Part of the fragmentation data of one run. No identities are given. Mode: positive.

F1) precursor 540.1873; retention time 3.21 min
124.990:652 163.077:681 193.084:782 267.159:710 281.189:710 283.159:999 347.155:623 439.207:695 498.495:811 540.183:637

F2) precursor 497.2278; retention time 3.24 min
105.035:934 142.091:934 212.943:912 251.131:999 281.129:977 309.166:934 411.031:956 451.167:977 492.130:956 495.172:956

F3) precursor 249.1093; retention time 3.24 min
107.052:188 111.008:203 115.058:181 127.055:181 144.065:203 187.079:188 202.067:206 235.106:188 239.032:184 249.113:999

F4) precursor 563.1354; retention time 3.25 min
117.061:878 130.888:712 188.928:878 259.211:818 307.164:712 414.087:818 431.107:742 444.731:999 539.129:878 560.974:818

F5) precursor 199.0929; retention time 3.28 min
96.938:203 115.980:219 140.051:219 141.056:250 152.953:208 175.054:307 197.051:213 197.080:489 197.121:203 199.092:999

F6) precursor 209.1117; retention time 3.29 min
91.055:335 135.077:270 151.113:270 153.059:357 155.087:270 165.048:277 191.145:292 192.141:277 207.096:292 209.115:999

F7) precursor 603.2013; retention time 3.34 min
133.067:142 227.035:132 269.191:127 293.182:127 340.094:122 365.144:125 446.247:169 464.218:159 478.782:130 603.201:999

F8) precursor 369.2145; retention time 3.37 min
136.053:290 173.064:298 183.130:333 218.136:390 236.146:326 253.149:298 295.111:347 299.073:305 323.140:319 367.201:999

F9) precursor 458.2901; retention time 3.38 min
181.052:999 230.086:433 231.111:378 263.119:338 311.129:401 322.125:330 339.203:385 401.133:354 455.230:448 456.225:330

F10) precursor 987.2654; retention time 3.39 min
218.942:167 251.016:171 273.026:187 373.111:191 383.209:175 465.076:203 505.132:999 506.133:342 718.220:195 908.154:163

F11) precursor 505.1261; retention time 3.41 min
133.063:81 136.004:84 181.049:95 209.155:203 211.171:109 265.142:92 291.005:95 411.060:82 449.120:93 505.130:999

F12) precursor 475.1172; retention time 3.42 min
183.090:333 213.083:341 247.087:389 261.151:357 289.134:341 297.132:396 311.090:380 421.145:428 473.185:555 475.111:999

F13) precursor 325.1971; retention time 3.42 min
122.035:578 181.054:522 199.062:999 252.128:486 279.153:486 285.279:752 291.151:458 302.068:596 323.150:559 325.197:852

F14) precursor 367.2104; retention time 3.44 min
167.066:157 201.132:130 235.103:168 249.122:160 278.067:168 278.110:192 307.159:145 348.228:133 365.136:999 365.190:299

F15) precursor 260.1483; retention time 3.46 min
91.109:901 107.064:862 133.049:862 142.072:940 189.068:822 203.183:999 215.130:803 217.998:842 218.148:842 258.123:940

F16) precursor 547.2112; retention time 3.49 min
172.094:177 393.098:136 444.206:139 444.420:131 460.098:131 485.074:128 512.231:139 544.638:145 545.211:232 547.212:999

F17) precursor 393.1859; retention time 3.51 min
111.847:203 122.978:191 125.095:179 167.079:195 202.047:271 245.085:175 306.062:179 326.098:179 375.232:207 393.190:999

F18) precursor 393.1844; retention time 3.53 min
129.073:230 167.069:256 230.013:236 259.131:251 265.128:256 297.028:287 311.202:266 338.213:394 391.194:261 393.186:999

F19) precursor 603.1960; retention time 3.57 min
189.015:79 197.087:79 210.078:87 323.222:74 351.164:82 447.728:84 496.878:76 519.168:105 524.164:91 603.202:999

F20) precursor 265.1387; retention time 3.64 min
86.063:121 162.097:101 171.112:97 206.091:107 229.115:95 232.141:95 249.094:111 249.144:160 263.133:99 265.142:999

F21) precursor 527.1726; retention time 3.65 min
139.043:181 154.075:191 181.050:999 185.026:177 186.080:164 253.042:171 277.135:171 311.135:187 325.106:164 410.189:197

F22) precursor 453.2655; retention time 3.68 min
201.010:435 218.951:462 242.227:527 339.133:453 430.240:435 436.276:509 450.222:490 450.732:416 451.232:416 451.264:999

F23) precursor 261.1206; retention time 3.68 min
111.055:963 130.086:660 137.099:678 158.976:767 218.933:946 219.877:714 221.118:642 225.146:999 228.074:946 240.082:642

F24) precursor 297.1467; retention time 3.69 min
100.901:512 107.027:438 107.049:999 130.077:413 132.962:429 133.068:570 155.115:471 178.072:413 202.084:503 223.010:405

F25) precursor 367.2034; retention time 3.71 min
144.084:86 242.934:94 303.135:120 310.164:79 316.881:94 328.721:91 351.218:77 365.136:999 365.190:127 365.258:103

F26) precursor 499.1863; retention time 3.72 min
109.098:697 119.087:534 123.051:546 151.038:999 185.080:604 203.107:570 249.153:709 313.092:534 329.114:546 497.292:557

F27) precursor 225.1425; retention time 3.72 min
163.110:522 167.107:507 170.046:567 173.093:627 186.012:492 186.037:567 197.062:835 207.134:999 223.097:567 223.180:537

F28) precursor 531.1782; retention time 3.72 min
140.054:478 142.971:538 182.053:384 183.049:384 329.226:393 372.358:393 393.058:376 454.217:376 500.212:393 531.182:999

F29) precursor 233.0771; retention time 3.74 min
78.019:37 139.024:50 140.040:42 165.048:45 182.154:46 202.993:39 211.842:43 212.099:45 231.091:57 233.080:999

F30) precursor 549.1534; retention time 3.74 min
109.096:128 337.111:178 338.111:173 339.124:109 402.178:121 467.122:116 501.937:102 539.777:130 547.178:102 549.158:999

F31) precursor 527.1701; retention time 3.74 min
143.855:97 153.056:260 181.049:999 182.055:180 185.081:219 199.059:157 225.075:123 228.853:92 325.092:92 343.103:214

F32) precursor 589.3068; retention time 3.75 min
269.172:797 286.083:782 290.198:768 465.158:753 491.451:753 505.193:826 514.581:912 580.545:840 587.336:999 587.428:753

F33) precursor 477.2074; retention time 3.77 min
169.066:466 233.078:733 252.118:475 267.157:591 281.138:475 291.117:450 297.149:999 351.105:491 369.135:500 477.206:500

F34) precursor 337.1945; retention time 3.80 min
181.056:870 188.076:685 257.161:740 283.024:777 283.717:666 300.206:815 322.268:870 335.169:981 335.194:999 335.226:759

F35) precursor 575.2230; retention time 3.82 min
178.998:418 229.079:409 233.081:409 234.085:472 247.021:509 345.115:436 349.205:563 365.139:999 366.136:745 493.778:427

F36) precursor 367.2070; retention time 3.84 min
90.014:210 126.161:217 247.153:221 251.122:228 265.715:180 298.110:210 349.206:221 365.138:842 365.193:307 367.209:999

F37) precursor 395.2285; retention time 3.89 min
96.076:494 211.101:558 221.071:631 233.121:473 281.182:558 285.117:484 315.155:473 341.216:641 393.214:999 393.254:799

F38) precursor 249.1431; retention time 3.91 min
131.068:230 166.968:276 183.100:283 199.071:164 219.136:191 247.102:263 247.137:256 247.162:243 249.146:999

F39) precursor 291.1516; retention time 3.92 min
99.044:395 140.105:327 211.121:344 215.177:336 222.105:462 224.096:411 250.972:344 272.095:378 275.206:789 289.142:999

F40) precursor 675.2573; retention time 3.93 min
151.040:999 169.054:606 181.050:820 312.950:428 313.090:949 331.153:507 365.142:778 501.151:385 502.119:407 597.226:421

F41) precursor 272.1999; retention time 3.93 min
95.050:292 129.950:354 158.965:292 161.136:354 199.152:407 213.118:336 214.072:362 225.209:380 253.051:336 272.198:999

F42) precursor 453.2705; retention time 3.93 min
208.092:300 240.996:356 247.124:293 292.967:329 317.175:315 373.145:307 395.698:293 412.149:315 451.175:336 451.270:999

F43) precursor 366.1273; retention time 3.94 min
219.110:819 221.121:979 243.108:859 255.161:939 257.110:859 285.191:819 325.089:999 351.187:839 355.106:939 357.993:959

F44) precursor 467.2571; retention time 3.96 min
105.072:304 181.048:275 207.137:369 257.094:398 307.199:405 309.176:304 337.200:420 371.149:275 465.288:304 467.261:999

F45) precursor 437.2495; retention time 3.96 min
167.107:459 221.150:510 237.079:428 237.168:479 265.144:510 304.092:550 311.160:622 418.221:449 435.244:999 437.252:724

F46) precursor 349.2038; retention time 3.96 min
110.073:999 175.927:850 260.039:730 276.188:716 320.053:730 325.064:850 329.331:775 342.222:850 347.201:805 347.230:924

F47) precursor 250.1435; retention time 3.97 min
108.009:892 128.060:910 135.054:535 169.105:678 173.014:821 173.067:999 193.968:856 209.067:517 209.945:660 231.086:517

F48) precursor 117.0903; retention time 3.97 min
78.615:408 98.975:366 117.093:999

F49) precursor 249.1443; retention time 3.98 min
173.132:149 175.073:145 197.054:157 219.119:268 221.059:190 229.115:149 230.932:153 231.105:130 247.131:168 249.148:999

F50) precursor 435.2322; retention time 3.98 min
205.094:485 207.129:485 261.073:447 305.103:619 356.135:419 373.730:476 417.213:514 433.141:790 433.255:685 435.236:999

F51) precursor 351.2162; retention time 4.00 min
163.109:169 209.164:153 223.117:137 245.123:140 291.083:169 300.134:153 322.661:153 332.245:140 349.194:290 351.215:999

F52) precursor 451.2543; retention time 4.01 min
147.100:890 153.096:739 183.103:753 225.120:602 239.096:657 249.081:616 263.168:671 279.053:698 295.179:671 449.207:999

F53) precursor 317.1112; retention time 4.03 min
149.058:999 219.019:534 222.146:488 225.227:715 229.091:511 251.092:511 260.126:602 275.072:534 286.187:522 290.069:591

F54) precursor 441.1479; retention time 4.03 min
105.035:453 147.080:481 237.110:435 245.151:462 255.024:453 297.142:444 315.126:592 426.130:444 439.191:768 441.151:999

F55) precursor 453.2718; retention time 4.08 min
199.085:353 249.153:317 255.136:274 295.203:292 303.090:305 399.206:286 435.260:280 435.720:341 442.225:298 451.263:999

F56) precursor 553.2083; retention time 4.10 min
135.052:275 135.075:234 236.102:206 256.077:206 260.893:226 369.162:210 441.152:999 442.148:337 461.832:210 523.145:247

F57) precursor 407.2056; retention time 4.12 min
84.038:742 153.076:657 167.115:714 231.137:657 260.074:742 279.050:728 297.231:657 306.181:657 377.204:685 405.234:999

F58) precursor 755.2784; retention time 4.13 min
149.101:305 156.078:317 166.064:366 303.855:317 337.104:999 338.117:414 414.261:360 544.350:311 660.463:372 741.230:317

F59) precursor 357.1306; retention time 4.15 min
109.096:577 115.077:566 223.179:577 233.117:500 256.087:544 263.061:577 307.090:544 320.113:621 321.175:555 355.260:999

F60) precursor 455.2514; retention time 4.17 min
119.090:457 206.159:364 231.141:328 241.157:335 343.088:364 379.206:321 413.278:342 422.980:350 423.279:357 453.285:999

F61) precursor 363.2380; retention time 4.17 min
163.080:806 220.858:964 221.109:859 286.150:788 336.120:788 336.375:771 338.217:841 345.160:806 351.702:859 361.197:999

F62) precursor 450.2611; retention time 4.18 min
80.058:764 196.086:705 245.134:793 364.150:749 382.842:808 418.233:720 431.221:999 445.243:749 448.221:720 450.257:823

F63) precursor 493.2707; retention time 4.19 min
121.098:350 310.901:385 313.204:300 349.220:335 359.165:378 399.166:414 443.225:314 460.217:400 476.242:328 491.261:999

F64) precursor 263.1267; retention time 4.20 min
141.000:359 143.032:392 145.104:346 201.120:385 247.168:424 261.113:392 261.123:398 261.132:438 261.157:307 263.129:999

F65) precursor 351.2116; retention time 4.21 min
133.147:53 169.102:55 205.117:59 212.125:60 217.158:53 283.094:74 288.704:64 349.196:210 349.357:52 351.216:999

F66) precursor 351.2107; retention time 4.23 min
123.073:186 153.091:211 165.137:197 167.043:208 241.150:197 255.180:226 296.075:201 331.195:208 349.152:244 349.198:999

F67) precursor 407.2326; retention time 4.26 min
190.137:593 324.161:743 330.781:534 341.240:534 365.131:651 375.221:593 379.113:674 391.202:685 405.255:999 407.228:837

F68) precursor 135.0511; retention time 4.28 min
113.968:413 121.083:423 122.090:478 135.052:999

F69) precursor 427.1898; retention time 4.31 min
150.172:575 162.029:565 171.083:545 227.170:474 275.125:494 285.057:494 349.239:504 386.112:555 425.283:969 427.184:999

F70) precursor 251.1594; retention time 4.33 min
134.945:128 185.066:118 200.091:128 201.027:113 211.011:105 211.248:103 218.171:105 220.110:134 249.112:136 251.162:999

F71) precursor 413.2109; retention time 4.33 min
121.100:361 183.138:386 237.146:369 241.076:411 282.927:411 303.152:420 320.163:395 352.172:353 357.202:353 413.210:999

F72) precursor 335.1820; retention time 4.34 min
155.050:326 239.133:319 277.177:390 277.884:312 280.115:305 288.998:354 296.219:326 302.082:347 333.170:418 335.184:999

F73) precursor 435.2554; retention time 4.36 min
179.108:623 245.070:537 321.668:516 337.157:548 341.152:548 377.243:569 412.025:516 419.268:881 433.219:859 433.255:999

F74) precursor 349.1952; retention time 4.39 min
218.180:510 227.134:489 241.098:510 274.148:500 305.190:563 313.782:584 320.107:797 340.359:712 347.182:872 349.195:999

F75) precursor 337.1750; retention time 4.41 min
181.049:419 197.043:400 213.045:380 251.070:460 289.886:569 309.334:509 320.170:430 322.143:419 326.181:500 335.181:999

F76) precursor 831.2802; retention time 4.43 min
167.071:376 191.079:376 205.052:315 291.178:315 379.151:329 416.155:349 581.691:370 625.332:376 739.746:329 831.278:999

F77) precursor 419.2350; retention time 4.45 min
159.189:745 194.095:701 221.153:731 230.049:790 261.160:999 275.111:701 309.106:716 364.142:701 384.155:701 409.193:775

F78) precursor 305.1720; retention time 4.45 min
111.119:739 122.035:779 125.091:619 158.986:599 164.090:999 207.137:619 222.936:819 287.242:939 289.154:899 303.162:699

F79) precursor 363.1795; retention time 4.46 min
170.157:832 178.016:770 191.106:916 204.100:937 226.190:874 232.073:895 281.172:978 319.124:999 361.167:978 361.212:957

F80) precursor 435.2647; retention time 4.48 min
209.081:181 213.019:208 233.188:217 259.759:217 287.006:181 324.082:212 353.136:181 377.232:253 433.260:267 435.266:999

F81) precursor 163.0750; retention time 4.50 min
101.999:61 105.036:636 106.041:157 118.961:160 121.063:142 131.045:88 145.118:118 157.074:97 163.076:999

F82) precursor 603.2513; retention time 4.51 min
111.899:96 124.071:99 183.108:96 261.114:119 353.144:96 365.137:999 366.143:119 421.753:131 431.694:101 482.237:105

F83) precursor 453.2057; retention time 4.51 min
151.076:202 245.151:187 281.994:202 358.097:240 371.106:198 393.220:263 420.001:195 431.140:225 435.275:198 451.263:999

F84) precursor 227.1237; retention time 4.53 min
80.029:35 127.077:251 155.070:234 175.147:199 180.966:158 193.162:257 207.057:245 227.126:999

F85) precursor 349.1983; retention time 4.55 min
135.049:785 151.076:457 157.112:714 187.789:442 248.095:999 257.152:457 293.179:785 320.146:800 347.170:557

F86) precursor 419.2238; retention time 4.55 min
152.051:380 203.138:360 213.117:473 227.126:759 245.079:346 247.218:353 320.880:426 382.212:353 401.105:360 401.219:999

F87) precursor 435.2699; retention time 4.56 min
91.057:160 169.180:252 223.974:199 245.139:181 258.165:156 261.115:171 265.047:181 360.181:238 433.238:277 435.275:999

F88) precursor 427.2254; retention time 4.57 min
171.124:482 183.097:438 235.137:333 339.144:351 341.207:289 359.214:465 368.156:316 396.185:351 416.143:999 419.129:438

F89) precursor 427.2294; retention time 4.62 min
213.036:250 214.759:239 252.820:261 292.191:255 386.143:255 388.293:233 408.163:261 425.214:250 425.256:339 427.226:999

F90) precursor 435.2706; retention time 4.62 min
123.011:330 165.027:330 219.068:415 334.177:500 340.119:364 345.199:449 417.260:415 429.146:381 433.245:889 435.273:999

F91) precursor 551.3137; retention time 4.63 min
171.812:416 313.214:516 335.177:608 491.238:408 510.668:416 546.315:575 549.310:999 549.329:441 549.343:666 551.318:741

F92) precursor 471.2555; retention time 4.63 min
123.082:410 125.101:410 151.005:393 209.124:401 261.110:999 369.230:393 432.124:461 453.245:410 468.243:452 469.275:401

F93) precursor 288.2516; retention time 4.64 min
141.951:308 220.937:257 232.167:257 234.225:285 252.228:999 253.212:594 255.126:251 270.215:297 270.240:468 271.264:285

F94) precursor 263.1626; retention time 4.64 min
111.019:82 167.143:106 170.154:108 199.065:68 217.090:75 228.043:155 257.056:94 260.922:108 261.113:999 263.165:75

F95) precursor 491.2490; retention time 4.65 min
127.073:815 175.147:661 207.148:661 213.167:891 245.120:676 282.144:738 315.094:753 398.137:692 431.078:676 489.224:999

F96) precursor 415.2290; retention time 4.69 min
91.055:999 125.097:826 135.081:775 178.011:741 201.162:810 316.289:724 322.114:741 345.973:724 381.235:741 399.229:793

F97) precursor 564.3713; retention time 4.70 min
143.106:713 223.165:762 309.168:762 313.161:999 323.147:682 365.187:682 367.126:920 458.787:682 545.221:698 561.331:920

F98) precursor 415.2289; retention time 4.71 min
119.085:233 125.097:233 167.074:267 219.107:250 220.937:244 222.081:238 249.152:255 372.107:255 396.197:278 415.234:999

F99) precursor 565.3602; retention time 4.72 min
189.095:386 217.111:456 235.063:430 249.118:394 321.125:491 335.295:456 337.096:403 528.195:438 563.348:561 565.368:999

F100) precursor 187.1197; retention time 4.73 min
97.046:214 127.073:271 128.935:214 143.960:191 159.091:260 163.121:185 165.086:335 169.089:191 184.920:162 187.123:999

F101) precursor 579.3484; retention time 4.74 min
93.861:690 185.112:583 261.121:607 314.681:714 331.113:607 358.946:820 439.261:904 455.948:583 534.678:619 577.330:999

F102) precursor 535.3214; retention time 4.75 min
169.998:304 189.133:293 209.161:270 365.133:287 381.025:281 421.119:304 506.803:419 522.656:350 533.298:861 535.316:999

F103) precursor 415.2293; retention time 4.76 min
98.064:177 171.105:298 203.132:192 204.866:215 213.094:200 227.126:256 395.247:204 397.214:230 399.237:181 415.233:999

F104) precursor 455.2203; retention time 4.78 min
185.906:129 215.174:99 222.992:104 301.138:95 305.109:106 343.151:92 376.714:97 395.239:127 447.733:115 455.226:999

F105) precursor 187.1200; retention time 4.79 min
117.956:379 119.938:301 123.082:379 125.987:362 131.089:284 143.104:301 163.115:310 187.123:999

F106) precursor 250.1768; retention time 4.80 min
118.002:693 135.084:938 136.061:918 155.112:958 170.154:713 191.129:612 194.115:734 223.099:713 232.025:999 239.118:815

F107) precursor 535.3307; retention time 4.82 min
123.040:999 345.171:879 365.153:913 374.092:827 376.251:861 389.177:775 490.934:913 500.252:930 532.325:844 533.271:913

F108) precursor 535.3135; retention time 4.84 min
113.147:849 234.134:866 281.179:799 304.036:899 314.677:999 460.259:799 507.144:816 515.286:866 533.267:883 533.308:849

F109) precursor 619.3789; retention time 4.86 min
184.071:836 189.098:981 198.852:999 337.125:818 527.720:963 556.669:890 599.378:981 616.495:963 617.291:926 617.330:944

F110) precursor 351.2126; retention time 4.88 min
125.055:253 133.102:301 213.127:274 229.196:349 252.121:301 267.890:246 285.077:390 331.193:308 333.192:274 351.216:999

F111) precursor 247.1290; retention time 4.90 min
98.125:269 135.056:453 151.088:338 187.149:69 194.856:261 245.111:338 247.131:999

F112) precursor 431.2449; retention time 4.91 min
143.102:895 166.126:895 297.207:791 300.155:708 395.291:749 410.963:895 412.065:854 415.234:999 420.169:875 429.254:895

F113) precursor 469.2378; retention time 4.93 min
99.084:418 137.094:367 249.257:384 257.171:350 265.144:384 341.097:461 359.018:444 455.252:504 467.256:666 469.235:999

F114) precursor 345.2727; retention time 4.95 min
105.033:242 129.059:265 159.128:278 164.085:246 167.076:224 226.219:999 228.227:214 328.175:228 343.191:301 345.275:826

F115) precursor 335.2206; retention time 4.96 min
136.992:583 202.101:736 225.148:624 299.079:708 304.136:680 313.079:805 319.207:680 327.671:971 333.203:833 335.223:999

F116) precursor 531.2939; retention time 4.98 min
153.086:830 157.099:779 204.086:999 261.034:863 305.220:779 317.224:914 361.208:847 376.930:830 501.057:813 531.294:931

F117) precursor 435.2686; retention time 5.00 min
169.993:315 227.079:315 290.849:410 321.164:329 331.142:308 403.088:294 418.346:390 433.213:397 433.252:383 435.267:999

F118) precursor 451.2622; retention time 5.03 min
151.107:322 177.992:297 191.109:309 247.074:419 323.230:284 344.117:284 406.107:361 433.275:303 449.210:290 449.264:999

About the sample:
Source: Homo sapiens
Acquired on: maXis
This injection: extract: ethanol-water (1:1); method: electrospray ionization (positive), C18 reverse phase, maXis Impact; material: skin swab; clinical group: healthy
Dataset: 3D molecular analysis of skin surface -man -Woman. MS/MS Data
